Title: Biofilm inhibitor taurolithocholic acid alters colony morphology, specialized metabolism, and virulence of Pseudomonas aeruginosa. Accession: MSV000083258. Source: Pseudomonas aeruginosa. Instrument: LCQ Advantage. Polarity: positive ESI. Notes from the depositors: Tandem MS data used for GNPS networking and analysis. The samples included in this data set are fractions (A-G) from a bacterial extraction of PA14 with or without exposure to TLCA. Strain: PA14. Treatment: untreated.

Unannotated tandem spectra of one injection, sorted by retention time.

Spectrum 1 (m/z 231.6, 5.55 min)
184.5=536|195.0=255|199.0=382|202.1=169|203.6=644
212.4=514|214.0=999|214.7=109|216.8=782

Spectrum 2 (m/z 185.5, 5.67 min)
56.7=141|74.8=54|110.4=281|148.8=786|152.6=308
153.9=63|156.3=324|157.1=361|166.7=999|170.6=234
171.8=93

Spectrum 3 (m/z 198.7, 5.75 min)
96.8=135|98.9=139|106.4=262|121.0=156|124.5=65
149.5=537|152.8=213|155.0=317|163.0=207|165.7=91
166.8=267|168.3=69|175.1=819|180.0=999|180.9=348
183.3=50|184.1=162|191.1=264

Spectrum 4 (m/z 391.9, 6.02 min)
112.6=47|149.0=999|166.7=412|260.6=167|278.8=599

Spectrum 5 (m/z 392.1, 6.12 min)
149.0=999|150.1=77|166.8=456|259.9=57|260.6=98
278.7=634|279.8=45

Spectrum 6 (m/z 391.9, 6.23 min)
149.0=999|166.8=603|260.4=195|277.9=55|278.7=491
279.7=48

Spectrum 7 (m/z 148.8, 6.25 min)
72.0=54|80.9=51|89.6=62|106.8=46|116.5=999
120.7=86|129.9=91|130.9=73|132.0=79|134.5=560
135.6=65|138.6=150

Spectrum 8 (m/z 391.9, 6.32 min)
149.0=999|150.0=48|166.7=546|260.5=150|278.8=540

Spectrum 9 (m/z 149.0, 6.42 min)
84.7=113|101.6=57|115.6=186|116.6=999|130.9=55
134.5=192|149.1=94

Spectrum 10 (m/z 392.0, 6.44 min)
149.0=999|150.0=62|165.9=51|166.7=654|260.4=175
278.0=74|278.7=684|279.8=45

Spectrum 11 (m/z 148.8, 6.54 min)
83.9=48|84.9=87|92.9=57|102.0=104|107.8=104
115.4=91|116.6=999|130.5=120|133.9=513|134.7=215

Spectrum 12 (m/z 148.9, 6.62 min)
45.3=48|111.0=73|116.5=999|120.7=88|130.7=208
133.5=281|134.7=184

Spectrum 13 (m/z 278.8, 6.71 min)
148.9=999|166.8=493|167.6=44|169.7=63|191.6=175
196.2=128|203.3=271|204.6=501|221.4=407|232.6=255
235.0=90|237.5=63|239.0=331|245.8=178|250.2=222
264.0=82|264.7=100|270.5=52|278.4=78

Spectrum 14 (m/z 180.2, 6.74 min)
74.9=167|119.6=51|131.8=122|148.9=54|162.8=999
165.5=264|179.9=80

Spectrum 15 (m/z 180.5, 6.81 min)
104.8=170|110.8=68|122.8=82|134.7=203|137.9=110
145.1=229|147.3=77|148.1=448|149.0=435|149.7=168
151.8=221|152.9=176|162.8=999|163.7=83|165.8=140
166.6=117

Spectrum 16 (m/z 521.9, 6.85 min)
221.7=536|239.1=239|265.9=124|287.8=473|297.6=86
298.4=234|331.3=213|333.6=470|348.0=371|367.9=49
374.4=108|392.8=42|395.8=999|408.3=62|409.8=873
445.1=152|503.6=101|512.9=159

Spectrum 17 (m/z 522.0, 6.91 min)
221.8=64|237.7=127|265.4=219|283.6=341|287.7=310
331.4=208|333.6=254|334.5=249|350.6=425|381.6=296
395.5=999|409.7=539|438.2=264|493.5=186|499.7=852
505.2=359

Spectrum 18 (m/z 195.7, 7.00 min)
80.7=43|88.5=49|107.0=75|112.5=80|132.8=79
162.7=155|163.6=999|167.1=112|177.9=71|180.1=262
181.4=612

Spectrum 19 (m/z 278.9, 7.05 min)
149.0=173|166.7=258|167.5=102|203.5=92|204.6=999
220.8=229|222.5=236|241.7=117|255.2=209|260.9=322
261.6=47|264.0=240

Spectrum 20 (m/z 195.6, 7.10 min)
89.0=48|162.8=74|163.6=999|176.9=76|180.9=376
195.4=218

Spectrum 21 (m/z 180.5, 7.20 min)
104.6=100|122.7=167|148.8=123|151.3=140|162.8=999
165.2=143|180.1=110

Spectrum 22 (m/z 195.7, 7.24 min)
163.0=296|163.7=999|180.9=87|181.5=490|183.7=40

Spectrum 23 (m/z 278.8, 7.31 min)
131.1=434|148.9=212|166.0=130|166.9=204|176.8=388
204.8=999|216.9=350|219.1=48|234.3=46|241.5=250
245.4=52|246.7=148|249.7=260|261.1=266|264.4=132
279.1=218

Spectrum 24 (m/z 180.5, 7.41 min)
104.9=129|106.8=49|122.7=125|134.5=90|148.7=65
162.9=999|165.2=405|166.4=228

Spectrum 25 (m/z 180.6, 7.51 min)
82.7=261|104.8=261|105.8=84|119.9=125|121.0=71
122.9=216|147.9=178|149.0=54|149.6=386|153.2=55
162.7=999|166.3=325

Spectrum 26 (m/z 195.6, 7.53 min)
88.8=72|95.1=65|107.0=126|132.7=67|134.8=42
136.8=56|138.8=66|149.2=154|162.6=61|163.7=999
178.8=45|180.6=172|181.4=231

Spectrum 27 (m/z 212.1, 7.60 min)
70.9=251|72.9=324|138.7=289|149.3=238|149.9=999
152.4=114|166.1=236|167.0=672|168.4=140|176.8=111
179.9=123|184.0=388|194.7=125

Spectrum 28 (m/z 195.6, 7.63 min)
107.4=199|124.6=238|132.8=274|148.8=63|153.0=50
162.8=983|163.6=999|178.1=77|181.7=195|195.3=695

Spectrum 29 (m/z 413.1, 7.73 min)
300.9=997|306.5=591|327.0=236|367.9=79|378.9=108
384.6=129|385.9=167|393.5=63|412.9=999

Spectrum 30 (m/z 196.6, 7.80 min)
96.6=45|150.8=54|163.7=999|179.0=74|180.9=113
181.6=365

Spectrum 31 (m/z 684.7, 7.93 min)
268.7=46|342.0=70|354.9=94|358.0=78|358.7=317
359.6=47|369.9=67|428.8=999|429.9=209

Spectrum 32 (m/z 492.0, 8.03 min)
230.7=59|249.7=56|266.7=813|268.0=80|284.2=48
352.2=94|378.8=999|379.8=185|395.8=62|397.3=164
408.1=62|426.3=85|472.7=70

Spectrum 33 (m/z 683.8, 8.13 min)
294.7=66|298.6=191|324.8=232|340.7=156|342.2=95
354.8=442|356.6=78|358.5=999|372.5=63|428.7=924
653.4=59

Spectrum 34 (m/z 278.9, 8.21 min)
112.8=82|148.9=413|166.9=405|204.6=999|223.7=82
227.0=70|232.9=42|236.0=51|241.8=375|246.5=334
252.1=78|260.4=146|261.9=118|279.1=82

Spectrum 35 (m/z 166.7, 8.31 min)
105.0=628|106.6=120|118.8=103|120.0=641|121.7=436
133.9=74|134.8=566|137.1=86|139.1=253|148.8=889
149.4=248|152.6=999|154.3=201

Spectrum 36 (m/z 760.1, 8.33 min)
264.8=231|266.7=201|281.1=490|282.1=303|282.9=182
298.4=127|299.4=165|344.6=102|358.2=620|360.3=704
371.8=584|414.5=62|415.5=79|416.2=253|419.1=621
430.5=687|502.8=899|504.7=397|690.8=999|710.5=209
715.2=221

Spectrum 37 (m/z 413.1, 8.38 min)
120.0=40|170.7=57|188.9=85|200.1=55|245.6=39
252.6=392|289.0=146|301.0=875|301.9=142|308.8=153
327.1=102|377.1=112|383.2=236|384.6=226|398.6=149
412.9=999

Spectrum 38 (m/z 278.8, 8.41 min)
149.1=217|166.6=214|198.6=117|204.6=999|215.1=231
249.6=65|251.0=346|263.5=127|265.0=56|267.9=78
278.9=71

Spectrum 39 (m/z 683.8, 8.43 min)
284.9=41|294.7=56|298.5=102|339.0=40|342.5=83
354.9=79|358.4=938|372.7=77|428.8=999|664.4=44

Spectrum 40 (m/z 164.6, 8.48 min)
104.8=123|108.0=59|117.9=159|119.6=168|126.6=50
132.0=675|132.8=999|133.6=431|135.4=113|145.8=136
149.5=671|150.7=434|164.7=106
